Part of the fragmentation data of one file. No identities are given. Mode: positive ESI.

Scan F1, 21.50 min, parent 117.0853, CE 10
strong (>30%): 117.085
weak (<5%): 75.936 89.090 93.946 107.101 111.957

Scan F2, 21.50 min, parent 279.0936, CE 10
strong (>30%): 279.093
weak (<5%): 149.023

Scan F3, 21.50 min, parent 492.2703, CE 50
strong (>30%): 492.269
medium (5-30%): 120.003 448.280
weak (<5%): 63.010 68.880 80.948 90.976 95.027 108.896 114.845 138.045 165.067 208.874 226.997 292.017 308.140 331.057 340.172 379.954 381.055 414.485 424.280 466.291 474.259

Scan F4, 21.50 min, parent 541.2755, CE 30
strong (>30%): 541.275
medium (5-30%): 208.001 457.182
weak (<5%): 62.982 80.948 101.037 144.074 153.977 162.201 209.005 240.260 241.723 257.239 319.349 338.759 365.205 365.266 399.724 400.079 474.990 495.924 503.678

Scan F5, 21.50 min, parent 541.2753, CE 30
strong (>30%): 541.274
medium (5-30%): 208.001 209.004 365.267 457.182
weak (<5%): 63.893 67.995 75.886 87.912 118.971 125.840 143.126 162.112 174.014 178.228 178.992 253.197 275.016 314.167 335.417 340.820 365.203 365.230 365.301 379.277 383.150 407.864 446.734 469.271 493.912

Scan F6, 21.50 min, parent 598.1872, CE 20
strong (>30%): 422.155
medium (5-30%): 598.187

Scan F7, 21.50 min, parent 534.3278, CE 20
strong (>30%): 358.296 534.328
medium (5-30%): 299.222

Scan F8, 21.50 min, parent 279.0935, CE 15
strong (>30%): 279.093
weak (<5%): 149.023

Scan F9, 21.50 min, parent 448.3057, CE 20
strong (>30%): 310.261 338.256 356.267 374.277 431.299
medium (5-30%): 255.211 309.258 319.205 320.246 355.263 413.288
weak (<5%): 246.157 328.272 337.253 373.274

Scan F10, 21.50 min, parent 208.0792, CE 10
strong (>30%): 208.079
medium (5-30%): 125.987 143.997 157.989
weak (<5%): 84.960 116.962 134.973 164.005 166.989 167.013 180.175 181.998 184.990 185.988 198.024 205.999

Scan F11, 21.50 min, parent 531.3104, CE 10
strong (>30%): 531.310

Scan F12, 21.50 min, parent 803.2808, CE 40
strong (>30%): 281.106 287.096 299.117 305.106 361.096
medium (5-30%): 98.976 116.986 161.133 219.106 237.116 263.096 277.111 317.106 321.102 323.117 328.122 333.101 359.117 363.112 373.096 379.107 403.108 421.118
weak (<5%): 170.997 184.976 202.986 214.987 259.101 303.091 304.122 319.085 335.117 341.106 345.101 347.117 375.112

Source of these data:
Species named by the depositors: Homo sapiens
Dataset: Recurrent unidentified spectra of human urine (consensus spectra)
